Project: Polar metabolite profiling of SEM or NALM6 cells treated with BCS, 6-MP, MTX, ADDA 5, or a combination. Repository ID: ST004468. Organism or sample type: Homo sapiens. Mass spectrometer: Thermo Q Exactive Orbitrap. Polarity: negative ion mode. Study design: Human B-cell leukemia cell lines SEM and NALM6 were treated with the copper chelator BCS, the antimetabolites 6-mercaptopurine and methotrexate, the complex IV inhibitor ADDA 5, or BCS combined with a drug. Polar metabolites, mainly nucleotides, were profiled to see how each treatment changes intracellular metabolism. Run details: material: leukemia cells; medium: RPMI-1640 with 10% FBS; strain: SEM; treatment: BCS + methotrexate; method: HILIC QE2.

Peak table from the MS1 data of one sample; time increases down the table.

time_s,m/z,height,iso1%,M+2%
1121,296.908,9.6e5,-,-
1121,184.969,9.1e5,-,-
1121,144.977,8.9e5,-,-
1121,162.967,8.0e5,-,-
1121,547.828,7.3e5,-,-
1121,860.051,5.9e5,-,-
1121,522.863,5.6e5,-,-
1121,458.827,5.6e5,-,-
1121,164.979,5.5e5,-,-
1121,686.780,5.3e5,-,-
1121,272.921,4.9e5,-,-
1121,633.797,4.7e5,-,-
1121,163.016,4.7e5,-,-
1121,334.875,4.5e5,-,-
1121,468.855,4.1e5,-,-
1121,653.796,3.6e5,-,-
1121,588.836,3.4e5,-,-
1121,696.773,3.2e5,-,-
1121,225.969,2.8e5,-,-
1121,134.974,2.5e5,-,-
1121,866.723,2.5e5,-,-
1121,222.916,2.4e5,-,-
1121,454.352,2.2e5,-,-
1121,162.908,2.2e5,-,-
1121,246.943,2.1e5,-,-
1121,838.396,1.9e5,-,-
1121,100.219,1.9e5,-,-
1121,242.945,1.8e5,-,-
1121,401.079,1.8e5,-,-
1121,408.884,1.5e5,-,-
1121,612.747,1.5e5,-,-
1121,574.820,1.4e5,-,-
1122,334.880,2.7e5,-,-
1122,567.831,2.5e5,-,-
1122,697.108,1.5e5,-,-
1122,80.012,1.8e6,-,-
1122,163.965,1.5e6,-,-
1122,277.925,1.5e6,-,-
1122,203.987,1.2e6,-,-
1122,950.691,1.0e6,-,-
1122,190.956,7.7e5,-,-
1122,825.230,7.0e5,-,-
1122,838.061,6.7e5,-,-
1122,754.087,4.7e5,-,-
1122,244.963,4.0e5,-,-
1122,489.853,2.7e5,-,-
1122,394.852,2.5e5,-,-
1122,726.780,2.2e5,-,-
1122,156.956,2.2e5,-,-
1122,812.749,2.1e5,-,-
1122,694.762,1.7e5,-,-
1122,82.087,1.6e5,-,-
1122,527.330,1.5e5,77,-
1122,136.042,1.4e5,-,-
1122,564.792,1.3e5,-,-
1123,295.405,8.0e5,-,-
1123,633.297,6.7e5,-,-
1123,400.903,1.5e5,-,-
1124,844.726,1.9e6,18,-
1124,877.712,1.7e6,15,-
1124,758.757,1.5e6,-,-
1124,336.900,1.4e6,-,-
1124,908.710,1.2e6,-,-
1124,480.853,1.2e6,-,-
1124,442.865,1.0e6,-,-
1124,970.687,9.8e5,22,-
1124,228.944,8.0e5,-,-
1124,802.741,7.9e5,-,-
1124,686.280,7.4e5,-,-
1124,171.962,7.3e5,-,-
1124,719.265,6.0e5,140,-
1124,91.639,5.2e5,-,-
1124,580.313,4.0e5,-,-
1124,845.228,3.8e5,88,-
1124,248.895,3.6e5,-,-
1124,400.890,3.6e5,-,-
1124,898.209,3.5e5,-,-
1124,268.939,3.4e5,-,-
1124,122.974,3.2e5,-,-
1124,498.819,2.8e5,-,-
1124,803.073,2.7e5,-,-
1124,720.768,2.4e5,-,-
1124,335.398,2.2e5,-,-
1124,383.889,2.2e5,-,-
1124,73.978,2.1e5,-,-
1124,123.005,1.9e5,-,-
1124,91.638,1.9e5,-,-
1124,732.429,1.6e5,-,-
1124,306.922,1.5e5,-,-
1125,309.951,1.1e6,-,-
1125,613.301,7.7e5,-,-
1125,449.861,3.3e5,-,-
1125,673.798,1.7e5,-,-
1125,312.914,2.1e6,-,-
1125,401.370,2.0e6,-,-
1125,82.975,1.3e6,-,-
1125,343.897,7.0e5,-,-
1125,228.923,6.3e5,-,-
1125,792.244,5.1e5,70,-
1125,294.921,4.5e5,-,-
